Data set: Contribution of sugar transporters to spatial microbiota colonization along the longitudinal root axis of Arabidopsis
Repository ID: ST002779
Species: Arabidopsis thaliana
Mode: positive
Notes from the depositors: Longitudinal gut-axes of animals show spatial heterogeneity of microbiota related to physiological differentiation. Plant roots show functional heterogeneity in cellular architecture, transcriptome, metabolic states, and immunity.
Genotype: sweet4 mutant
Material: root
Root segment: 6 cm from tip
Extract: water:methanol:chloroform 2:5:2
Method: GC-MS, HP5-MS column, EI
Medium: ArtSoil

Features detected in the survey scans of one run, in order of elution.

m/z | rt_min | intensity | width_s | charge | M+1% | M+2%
98.0 | 9.09 | 2.4e3 | 2 | - | - | -
325.0 | 9.09 | 8.8e3 | 1 | 1 | 33 | 26
431.1 | 9.09 | 6.3e3 | 1 | 1 | 36 | 12
190.9 | 9.09 | 1.4e3 | 2 | - | - | -
116.0 | 9.11 | 3.2e3 | 2 | - | - | -
240.1 | 9.11 | 1.9e3 | 1 | 1 | 18 | -
84.1 | 9.14 | 5.8e3 | 2 | - | - | -
113.1 | 9.14 | 7.9e3 | 2 | 1 | 14 | -
99.1 | 9.14 | 6.8e3 | 1 | - | - | -
70.1 | 9.14 | 6.0e3 | 2 | - | - | -
155.1 | 9.14 | 4.4e3 | 2 | - | - | -
83.0 | 9.14 | 2.6e3 | 2 | - | - | -
112.1 | 9.14 | 2.4e3 | 2 | - | - | -
203.1 | 9.14 | 2.4e3 | 1 | - | - | -
185.0 | 9.14 | 2.0e3 | 2 | - | - | -
141.1 | 9.14 | 1.4e3 | 2 | - | - | -
169.1 | 9.14 | 3.0e3 | 2 | 1 | 18 | -
111.0 | 9.14 | 1.7e3 | 2 | - | - | -
254.1 | 9.15 | 3.0e3 | 2 | 1 | 24 | 12
180.0 | 9.16 | 2.2e3 | 2 | - | - | -
129.0 | 9.20 | 1.6e3 | 3 | - | - | -
221.1 | 9.22 | 2.2e3 | 2 | - | - | -
183.0 | 9.22 | 1.9e3 | 2 | - | - | -
207.0 | 9.23 | 3.7e3 | 2 | - | - | -
71.1 | 9.24 | 8.2e3 | 3 | - | - | -
85.1 | 9.24 | 5.3e3 | 3 | - | - | -
129.0 | 9.26 | 2.6e3 | 1 | - | - | -
179.0 | 9.26 | 1.4e3 | 2 | - | - | -
202.0 | 9.27 | 1.6e3 | 2 | 1 | 21 | -
227.0 | 9.27 | 6.1e3 | 2 | 1 | 14 | -
100.0 | 9.27 | 3.1e3 | 2 | - | - | -
189.0 | 9.28 | 8.8e3 | 1 | 1 | 23 | 22
307.0 | 9.28 | 1.6e3 | 2 | 1 | 22 | -
292.1 | 9.28 | 7.4e3 | 2 | 1 | 30 | 14
205.1 | 9.28 | 3.0e3 | 1 | 1 | 22 | -
102.0 | 9.28 | 2.7e3 | 2 | - | - | -
217.0 | 9.28 | 1.6e3 | 2 | - | - | -
183.0 | 9.29 | 1.7e3 | 2 | - | - | -
103.0 | 9.29 | 6.6e3 | 2 | - | - | -
117.0 | 9.29 | 7.4e3 | 2 | - | - | -
101.0 | 9.29 | 5.1e3 | 2 | - | - | -
119.0 | 9.29 | 2.6e3 | 2 | - | - | -
116.0 | 9.30 | 4.9e3 | 2 | - | - | -
340.9 | 9.30 | 1.5e3 | 2 | - | - | -
89.0 | 9.31 | 1.5e3 | 3 | - | - | -
95.0 | 9.31 | 1.5e3 | 2 | - | - | -
222.0 | 9.31 | 2.5e3 | 2 | 1 | 14 | -
184.0 | 9.33 | 1.0e4 | 2 | 1 | 14 | 8
86.0 | 9.33 | 2.2e3 | 3 | - | - | -
285.1 | 9.33 | 4.0e3 | 1 | 1 | 17 | 10
174.1 | 9.33 | 2.1e3 | 2 | - | - | -
241.1 | 9.35 | 4.5e3 | 1 | 1 | 26 | 10
99.0 | 9.35 | 2.7e3 | 2 | - | - | -
113.0 | 9.35 | 2.7e3 | 2 | - | - | -
256.1 | 9.35 | 2.4e3 | 1 | - | - | -
255.0 | 9.36 | 3.1e3 | 1 | - | - | -
143.0 | 9.38 | 2.8e3 | 2 | - | - | -
103.0 | 9.42 | 4.9e3 | 2 | - | - | -
191.0 | 9.42 | 1.6e3 | 2 | - | - | -
205.0 | 9.42 | 1.4e3 | 2 | 1 | 21 | -
221.1 | 9.45 | 1.1e4 | 2 | 1 | 24 | 15
355.1 | 9.45 | 4.7e3 | 2 | - | - | -
268.0 | 9.45 | 1.7e3 | 2 | - | - | -
281.0 | 9.46 | 5.1e3 | 2 | 1 | 32 | 21
266.9 | 9.46 | 4.2e3 | 2 | - | - | -
443.1 | 9.46 | 3.5e3 | 1 | 1 | 46 | -
356.0 | 9.46 | 1.9e3 | 2 | - | - | -
224.0 | 9.46 | 1.4e3 | 2 | - | - | -
225.1 | 9.48 | 2.7e3 | 2 | 1 | 13 | -
207.1 | 9.51 | 3.9e3 | 2 | 1 | 25 | -
132.0 | 9.51 | 1.0e4 | 2 | - | - | -
187.1 | 9.51 | 2.9e3 | 1 | 1 | 18 | -
171.0 | 9.51 | 2.7e3 | 2 | - | - | -
143.0 | 9.51 | 2.0e3 | 2 | - | - | -
82.1 | 9.51 | 1.2e4 | 1 | - | - | -
67.0 | 9.51 | 7.4e3 | 2 | - | - | -
81.1 | 9.51 | 7.3e3 | 2 | - | - | -
86.1 | 9.51 | 5.2e3 | 2 | - | - | -
141.1 | 9.51 | 2.4e3 | 1 | - | - | -
153.1 | 9.51 | 2.3e3 | 2 | - | - | -
61.0 | 9.51 | 1.9e3 | 2 | - | - | -
157.1 | 9.52 | 7.9e3 | 1 | 1 | 16 | 20
185.0 | 9.52 | 1.7e3 | 2 | - | - | -
68.1 | 9.52 | 3.0e3 | 2 | - | - | -
155.1 | 9.52 | 1.6e3 | 2 | - | - | -
174.0 | 9.52 | 1.5e3 | 2 | - | - | -
241.1 | 9.55 | 9.9e3 | 2 | 1 | 26 | 14
256.0 | 9.55 | 3.3e3 | 1 | 1 | 28 | -
193.0 | 9.60 | 1.3e4 | 2 | 1 | 15 | 9
151.0 | 9.60 | 2.3e3 | 2 | - | - | -
119.0 | 9.60 | 1.2e4 | 2 | 1 | 15 | 7
91.0 | 9.60 | 3.8e3 | 2 | - | - | -
90.0 | 9.60 | 1.4e3 | 2 | - | - | -
191.0 | 9.60 | 1.2e4 | 1 | 1 | 24 | -
163.1 | 9.60 | 1.2e4 | 2 | 1 | 18 | 12
172.0 | 9.60 | 1.1e4 | 1 | - | - | -
146.1 | 9.60 | 1.1e4 | 2 | - | - | -
144.0 | 9.60 | 8.1e3 | 1 | - | - | -
86.0 | 9.60 | 7.0e3 | 2 | - | - | -
158.0 | 9.60 | 6.7e3 | 1 | - | - | -
118.0 | 9.60 | 6.6e3 | 2 | - | - | -
70.0 | 9.60 | 6.5e3 | 2 | - | - | -
135.0 | 9.60 | 5.4e3 | 2 | 1 | 18 | 17
88.0 | 9.60 | 5.4e3 | 2 | - | - | -
71.1 | 9.60 | 5.3e3 | 3 | - | - | -
175.0 | 9.60 | 5.2e3 | 2 | - | - | -
85.1 | 9.60 | 5.2e3 | 3 | - | - | -
202.1 | 9.60 | 4.9e3 | 2 | - | - | -
159.1 | 9.60 | 3.9e3 | 2 | - | - | -
113.1 | 9.60 | 3.8e3 | 2 | - | - | -
61.0 | 9.60 | 3.6e3 | 2 | - | - | -
262.1 | 9.60 | 3.4e3 | 1 | - | - | -
143.0 | 9.60 | 3.4e3 | 1 | - | - | -
128.0 | 9.60 | 3.1e3 | 2 | - | - | -
160.0 | 9.60 | 3.0e3 | 1 | - | - | -
162.0 | 9.60 | 3.0e3 | 1 | - | - | -
145.0 | 9.60 | 2.7e3 | 2 | - | - | -
231.0 | 9.60 | 2.7e3 | 2 | - | - | -
98.0 | 9.60 | 2.4e3 | 2 | - | - | -
176.0 | 9.60 | 2.3e3 | 1 | - | - | -
260.1 | 9.60 | 1.8e3 | 1 | - | - | -
161.0 | 9.60 | 1.5e3 | 2 | - | - | -
200.0 | 9.60 | 1.5e3 | 2 | - | - | -
177.0 | 9.60 | 1.5e3 | 1 | - | - | -
89.0 | 9.61 | 6.2e3 | 2 | - | - | -
87.0 | 9.61 | 4.5e3 | 2 | - | - | -
129.0 | 9.61 | 4.0e3 | 2 | - | - | -
173.0 | 9.61 | 4.0e3 | 2 | - | - | -
142.0 | 9.61 | 3.7e3 | 2 | - | - | -
84.0 | 9.61 | 3.4e3 | 2 | - | - | -
232.0 | 9.61 | 1.7e3 | 1 | - | - | -
291.1 | 9.61 | 2.0e3 | 2 | - | - | -
230.1 | 9.65 | 1.6e3 | 2 | - | - | -
221.0 | 9.65 | 2.6e3 | 2 | - | - | -
215.1 | 9.65 | 1.9e3 | 2 | - | - | -
129.0 | 9.67 | 3.7e3 | 2 | - | - | -
202.0 | 9.72 | 1.8e3 | 1 | - | - | -
194.0 | 9.72 | 1.5e3 | 2 | - | - | -
111.0 | 9.75 | 1.7e3 | 2 | - | - | -
87.0 | 9.76 | 2.1e3 | 2 | - | - | -
262.1 | 9.76 | 2.0e3 | 1 | 1 | 20 | -
129.0 | 9.76 | 1.9e3 | 2 | - | - | -
157.0 | 9.76 | 1.8e3 | 2 | - | - | -
247.0 | 9.76 | 4.4e3 | 2 | 1 | 28 | 11
116.0 | 9.76 | 3.2e3 | 2 | - | - | -
101.0 | 9.76 | 3.1e3 | 2 | - | - | -
189.0 | 9.76 | 1.6e3 | 2 | - | - | -
217.0 | 9.76 | 2.3e3 | 2 | - | - | -
101.9 | 9.76 | 1.8e3 | 2 | - | - | -
233.1 | 9.77 | 1.7e3 | 2 | - | - | -
117.0 | 9.77 | 5.6e3 | 2 | - | - | -
143.0 | 9.77 | 1.7e3 | 2 | - | - | -
306.1 | 9.77 | 2.5e3 | 1 | - | - | -
198.0 | 9.77 | 1.6e3 | 1 | - | - | -
93.0 | 9.79 | 2.6e3 | 2 | - | - | -
95.1 | 9.79 | 2.5e3 | 2 | - | - | -
108.0 | 9.79 | 1.4e3 | 2 | - | - | -
136.1 | 9.80 | 2.8e3 | 2 | - | - | -
121.1 | 9.80 | 1.9e3 | 2 | - | - | -
240.0 | 9.81 | 3.4e3 | 2 | 1 | 22 | 15
221.1 | 9.82 | 4.3e3 | 2 | 1 | 25 | 18
101.0 | 9.82 | 2.5e3 | 2 | - | - | -
281.0 | 9.82 | 1.9e3 | 2 | 1 | 28 | 19
234.1 | 9.82 | 1.1e4 | 2 | - | - | -
143.1 | 9.82 | 1.0e4 | 2 | - | - | -
233.1 | 9.82 | 9.1e3 | 2 | - | - | -
116.0 | 9.82 | 7.0e3 | 2 | - | - | -
133.0 | 9.82 | 5.5e3 | 2 | - | - | -
245.0 | 9.82 | 3.6e3 | 2 | 1 | 22 | 12
235.1 | 9.82 | 3.1e3 | 1 | - | - | -
217.0 | 9.82 | 2.7e3 | 2 | - | - | -
144.0 | 9.82 | 2.6e3 | 2 | - | - | -
335.1 | 9.82 | 1.6e3 | 1 | - | - | -
185.0 | 9.83 | 1.6e3 | 2 | - | - | -
145.1 | 9.83 | 1.1e4 | 2 | - | - | -
111.1 | 9.83 | 4.6e3 | 2 | - | - | -
219.0 | 9.83 | 2.2e3 | 2 | - | - | -
275.1 | 9.83 | 1.4e3 | 1 | 1 | 24 | -
303.1 | 9.83 | 2.0e3 | 1 | 1 | 28 | 22
204.1 | 9.90 | 9.5e3 | 2 | - | - | -
116.1 | 9.90 | 3.3e3 | 2 | - | - | -
176.0 | 9.90 | 2.2e3 | 2 | - | - | -
190.0 | 9.90 | 1.9e3 | 2 | - | - | -
232.0 | 9.90 | 1.7e3 | 2 | 1 | 25 | -
132.0 | 9.90 | 1.3e4 | 1 | - | - | -
102.0 | 9.90 | 9.6e3 | 2 | - | - | -
114.1 | 9.90 | 9.2e3 | 2 | - | - | -
230.1 | 9.90 | 7.2e3 | 2 | - | - | -
103.0 | 9.90 | 6.7e3 | 2 | - | - | -
191.1 | 9.90 | 6.7e3 | 2 | - | - | -
115.0 | 9.90 | 6.3e3 | 2 | - | - | -
186.1 | 9.90 | 4.5e3 | 2 | - | - | -
159.0 | 9.90 | 4.4e3 | 2 | - | - | -
172.1 | 9.90 | 4.4e3 | 2 | - | - | -
174.0 | 9.90 | 4.3e3 | 2 | - | - | -
160.0 | 9.90 | 3.5e3 | 2 | - | - | -
188.0 | 9.90 | 3.3e3 | 1 | - | - | -
231.0 | 9.90 | 3.2e3 | 2 | - | - | -
205.1 | 9.90 | 3.2e3 | 2 | - | - | -
216.1 | 9.90 | 3.1e3 | 1 | - | - | -
135.0 | 9.90 | 2.9e3 | 2 | - | - | -
163.0 | 9.90 | 2.7e3 | 1 | - | - | -
276.1 | 9.90 | 2.4e3 | 2 | - | - | -
144.0 | 9.90 | 2.3e3 | 2 | - | - | -
248.1 | 9.90 | 2.2e3 | 2 | - | - | -
61.0 | 9.90 | 2.0e3 | 2 | - | - | -
223.0 | 9.90 | 1.8e3 | 1 | - | - | -
189.0 | 9.90 | 1.8e3 | 1 | - | - | -
192.0 | 9.90 | 1.7e3 | 1 | - | - | -
187.0 | 9.90 | 1.4e3 | 2 | - | - | -
217.1 | 9.90 | 3.8e3 | 2 | - | - | -
158.0 | 9.90 | 3.4e3 | 2 | - | - | -
156.0 | 9.90 | 2.6e3 | 2 | - | - | -
111.1 | 9.91 | 3.3e3 | 2 | - | - | -
82.0 | 9.91 | 3.3e3 | 2 | - | - | -
169.1 | 9.91 | 3.2e3 | 2 | - | - | -
67.0 | 9.91 | 2.7e3 | 2 | - | - | -
68.0 | 9.91 | 2.4e3 | 2 | - | - | -
168.1 | 9.91 | 2.0e3 | 2 | - | - | -
126.1 | 9.91 | 1.2e4 | 2 | - | - | -
112.1 | 9.91 | 1.1e4 | 2 | - | - | -
83.1 | 9.91 | 1.1e4 | 2 | - | - | -
141.1 | 9.91 | 9.3e3 | 2 | - | - | -
97.1 | 9.91 | 8.9e3 | 2 | - | - | -
155.1 | 9.91 | 6.6e3 | 2 | - | - | -
140.1 | 9.91 | 6.0e3 | 2 | - | - | -
154.1 | 9.91 | 4.9e3 | 2 | - | - | -
125.1 | 9.91 | 1.4e3 | 2 | - | - | -
228.1 | 9.91 | 6.8e3 | 2 | 1 | 20 | -
89.0 | 9.91 | 4.3e3 | 2 | 1 | 14 | -
157.0 | 9.91 | 3.6e3 | 2 | - | - | -
96.1 | 9.91 | 3.0e3 | 2 | - | - | -
171.0 | 9.91 | 2.5e3 | 4 | - | - | -
173.0 | 9.91 | 2.5e3 | 2 | - | - | -
252.9 | 9.93 | 1.4e3 | 2 | - | - | -
142.1 | 9.94 | 3.8e3 | 2 | - | - | -
174.0 | 9.95 | 7.2e3 | 1 | - | - | -
228.1 | 9.97 | 1.5e3 | 2 | - | - | -
181.1 | 9.98 | 3.0e3 | 2 | 1 | 23 | -
337.1 | 9.99 | 3.5e3 | 2 | 1 | 31 | -
156.0 | 9.99 | 3.0e3 | 1 | - | - | -
238.0 | 9.99 | 2.4e3 | 1 | - | - | -
352.1 | 9.99 | 1.6e3 | 2 | - | - | -
114.0 | 9.99 | 1.5e3 | 2 | - | - | -
283.1 | 9.99 | 7.0e3 | 2 | 1 | 26 | 13
153.0 | 9.99 | 2.6e3 | 2 | - | - | -
261.0 | 9.99 | 5.1e3 | 2 | 1 | 22 | 15
204.0 | 9.99 | 1.7e3 | 2 | - | - | -
267.0 | 9.99 | 1.0e4 | 2 | 1 | 30 | 20
191.0 | 9.99 | 3.8e3 | 2 | - | - | -
158.0 | 9.99 | 3.3e3 | 2 | - | - | -
339.0 | 9.99 | 1.8e3 | 2 | 1 | 34 | -
233.0 | 9.99 | 1.6e3 | 1 | 1 | 25 | 22
355.1 | 10.00 | 9.8e3 | 2 | 1 | 36 | 25
443.1 | 10.00 | 5.3e3 | 2 | 1 | 40 | -
207.0 | 10.00 | 3.4e3 | 2 | - | - | -
205.0 | 10.00 | 2.5e3 | 2 | - | - | -
445.1 | 10.00 | 1.9e3 | 1 | 1 | 27 | -
239.0 | 10.00 | 3.0e3 | 2 | - | - | -
254.0 | 10.00 | 2.7e3 | 1 | - | - | -
112.0 | 10.01 | 1.5e3 | 5 | - | - | -
72.0 | 10.03 | 1.0e4 | 2 | - | - | -
114.1 | 10.03 | 7.2e3 | 2 | - | - | -
143.0 | 10.03 | 4.8e3 | 2 | - | - | -
303.2 | 10.03 | 2.0e3 | 2 | 1 | 26 | -
145.1 | 10.04 | 1.2e4 | 2 | - | - | -
111.1 | 10.04 | 5.2e3 | 2 | - | - | -
128.0 | 10.04 | 4.6e3 | 2 | - | - | -
219.0 | 10.04 | 1.8e3 | 2 | - | - | -
95.0 | 10.04 | 2.2e3 | 2 | - | - | -
185.0 | 10.04 | 1.4e3 | 2 | - | - | -
243.0 | 10.05 | 1.4e3 | 2 | - | - | -
181.0 | 10.06 | 2.3e3 | 2 | - | - | -
139.0 | 10.06 | 2.8e3 | 2 | - | - | -
156.0 | 10.06 | 2.1e3 | 2 | - | - | -
224.0 | 10.06 | 1.8e3 | 1 | 1 | 25 | -
283.1 | 10.06 | 1.8e3 | 2 | - | - | -
337.1 | 10.06 | 1.7e3 | 1 | - | - | -
220.1 | 10.07 | 1.2e4 | 1 | 1 | 24 | 11
102.0 | 10.07 | 3.0e3 | 2 | - | - | -
154.1 | 10.07 | 3.0e3 | 2 | - | - | -
275.1 | 10.07 | 1.7e3 | 2 | - | - | -
141.1 | 10.08 | 4.8e3 | 2 | - | - | -
83.0 | 10.08 | 2.3e3 | 2 | - | - | -
125.1 | 10.08 | 2.0e3 | 1 | - | - | -
129.1 | 10.08 | 6.3e3 | 2 | - | - | -
159.1 | 10.08 | 3.9e3 | 2 | - | - | -
97.1 | 10.08 | 2.9e3 | 2 | - | - | -
104.0 | 10.08 | 2.9e3 | 2 | - | - | -
204.0 | 10.08 | 1.6e3 | 4 | - | - | -
61.0 | 10.09 | 2.0e3 | 2 | - | - | -
217.0 | 10.09 | 2.6e3 | 2 | - | - | -
140.0 | 10.10 | 1.5e3 | 2 | - | - | -
141.0 | 10.13 | 2.5e3 | 2 | - | - | -
129.0 | 10.13 | 1.8e3 | 2 | - | - | -
169.1 | 10.13 | 1.7e3 | 2 | - | - | -
143.0 | 10.14 | 3.2e3 | 2 | - | - | -
88.0 | 10.14 | 1.8e3 | 2 | - | - | -
159.0 | 10.14 | 1.5e3 | 2 | - | - | -
97.0 | 10.14 | 2.2e3 | 2 | - | - | -
219.0 | 10.14 | 1.4e3 | 2 | - | - | -
99.0 | 10.15 | 2.3e3 | 4 | - | - | -
229.0 | 10.15 | 1.7e3 | 2 | - | - | -
114.1 | 10.17 | 5.3e3 | 2 | - | - | -
373.1 | 10.20 | 1.0e4 | 2 | 1 | 34 | 25
140.0 | 10.21 | 1.5e3 | 2 | - | - | -
129.1 | 10.21 | 2.3e3 | 2 | - | - | -
185.1 | 10.21 | 1.7e3 | 2 | - | - | -
130.0 | 10.22 | 9.8e3 | 2 | - | - | -
116.1 | 10.22 | 5.4e3 | 2 | - | - | -
245.0 | 10.22 | 3.1e3 | 2 | 1 | 26 | 14
234.0 | 10.22 | 1.7e3 | 2 | 1 | 23 | -
117.0 | 10.22 | 7.2e3 | 2 | - | - | -
102.1 | 10.24 | 5.8e3 | 2 | - | - | -
125.0 | 10.24 | 2.9e3 | 2 | - | - | -
100.0 | 10.24 | 1.9e3 | 4 | - | - | -
214.1 | 10.24 | 1.8e3 | 1 | 1 | 25 | 15
162.0 | 10.25 | 1.8e3 | 2 | - | - | -
89.0 | 10.25 | 1.8e3 | 2 | - | - | -
218.1 | 10.25 | 3.3e3 | 2 | - | - | -
228.0 | 10.27 | 3.3e3 | 2 | 1 | 21 | -
217.0 | 10.27 | 1.9e3 | 2 | - | - | -
189.0 | 10.28 | 2.5e3 | 2 | - | - | -
174.1 | 10.29 | 4.4e3 | 2 | - | - | -
248.1 | 10.29 | 3.7e3 | 2 | - | - | -
257.0 | 10.32 | 1.7e3 | 2 | - | - | -
129.1 | 10.32 | 2.7e3 | 2 | - | - | -
185.1 | 10.33 | 2.3e3 | 2 | - | - | -
350.1 | 10.37 | 1.5e3 | 2 | 1 | 36 | -
142.0 | 10.37 | 1.9e3 | 2 | - | - | -
129.1 | 10.38 | 2.7e3 | 2 | - | - | -
185.1 | 10.39 | 1.7e3 | 1 | - | - | -
218.1 | 10.39 | 8.1e3 | 2 | 1 | 24 | 12
205.0 | 10.40 | 1.9e3 | 2 | - | - | -
201.0 | 10.40 | 1.9e3 | 1 | 1 | 24 | 21
257.1 | 10.44 | 4.0e3 | 2 | - | - | -
142.1 | 10.45 | 3.8e3 | 1 | - | - | -
243.1 | 10.46 | 1.1e4 | 2 | 1 | 22 | 12
174.1 | 10.46 | 3.3e3 | 1 | - | - | -
209.0 | 10.48 | 1.5e3 | 2 | 1 | 24 | -
156.1 | 10.50 | 1.6e3 | 2 | - | - | -
117.0 | 10.51 | 5.8e3 | 3 | - | - | -
156.0 | 10.51 | 1.6e3 | 3 | - | - | -
132.0 | 10.51 | 2.6e3 | 2 | - | - | -
229.1 | 10.51 | 6.5e3 | 2 | 1 | 24 | 12
145.0 | 10.51 | 1.7e3 | 2 | - | - | -
218.1 | 10.54 | 1.9e3 | 2 | - | - | -
142.0 | 10.54 | 3.5e3 | 2 | - | - | -
71.1 | 10.55 | 7.0e3 | 3 | - | - | -
99.1 | 10.56 | 3.4e3 | 2 | - | - | -
141.1 | 10.56 | 1.8e3 | 3 | - | - | -
183.1 | 10.56 | 1.5e3 | 3 | - | - | -
85.1 | 10.56 | 5.8e3 | 4 | - | - | -
113.0 | 10.56 | 2.4e3 | 4 | - | - | -
169.1 | 10.56 | 1.5e3 | 2 | - | - | -
84.1 | 10.57 | 2.0e3 | 4 | - | - | -
102.0 | 10.57 | 1.4e3 | 2 | - | - | -
167.0 | 10.57 | 1.4e3 | 2 | - | - | -
82.0 | 10.57 | 1.7e3 | 2 | - | - | -
352.1 | 10.57 | 2.5e3 | 1 | 1 | 33 | -
171.0 | 10.57 | 1.5e3 | 2 | - | - | -
224.0 | 10.57 | 8.8e3 | 2 | 1 | 18 | 8
283.1 | 10.57 | 5.5e3 | 2 | 1 | 25 | 14
337.1 | 10.57 | 3.7e3 | 1 | 1 | 30 | 10
70.1 | 10.57 | 2.8e3 | 5 | - | - | -
195.0 | 10.57 | 1.7e3 | 2 | - | - | -
129.0 | 10.58 | 7.3e3 | 2 | - | - | -
83.0 | 10.58 | 2.3e3 | 3 | - | - | -
111.0 | 10.58 | 1.9e3 | 2 | - | - | -
157.1 | 10.58 | 5.2e3 | 2 | 1 | 13 | -
252.0 | 10.60 | 3.6e3 | 1 | - | - | -
209.0 | 10.60 | 2.3e3 | 2 | 1 | 17 | -
98.0 | 10.60 | 1.8e3 | 2 | - | - | -
128.0 | 10.61 | 2.7e3 | 2 | - | - | -
207.0 | 10.62 | 3.4e3 | 4 | - | - | -
187.0 | 10.63 | 1.8e3 | 2 | - | - | -
146.1 | 10.63 | 3.1e3 | 1 | - | - | -
350.1 | 10.64 | 8.6e3 | 2 | 1 | 38 | 23
144.0 | 10.66 | 2.1e3 | 2 | - | - | -
142.0 | 10.66 | 3.1e3 | 2 | - | - | -
160.0 | 10.66 | 1.9e3 | 3 | - | - | -
141.1 | 10.70 | 2.1e3 | 2 | - | - | -
255.1 | 10.72 | 5.7e3 | 2 | 1 | 28 | 21
100.0 | 10.77 | 1.7e3 | 2 | - | - | -
172.0 | 10.77 | 5.2e3 | 2 | - | - | -
174.0 | 10.77 | 1.7e3 | 2 | - | - | -
142.0 | 10.77 | 1.6e3 | 2 | - | - | -
202.0 | 10.77 | 1.5e3 | 2 | - | - | -
103.0 | 10.77 | 8.2e3 | 2 | 1 | 13 | -
173.0 | 10.77 | 6.8e3 | 2 | - | - | -
191.0 | 10.77 | 4.1e3 | 2 | 1 | 21 | -
262.1 | 10.77 | 2.3e3 | 2 | 1 | 31 | 11
155.1 | 10.78 | 1.2e4 | 2 | 1 | 17 | 8
144.0 | 10.78 | 2.0e3 | 2 | - | - | -
201.0 | 10.78 | 1.7e3 | 2 | - | - | -
89.0 | 10.78 | 2.2e3 | 2 | - | - | -
179.0 | 10.79 | 3.9e3 | 2 | 1 | 18 | 19
211.0 | 10.79 | 4.2e3 | 1 | 1 | 20 | 14
253.0 | 10.79 | 1.8e3 | 2 | - | - | -
142.1 | 10.82 | 5.3e3 | 2 | - | - | -
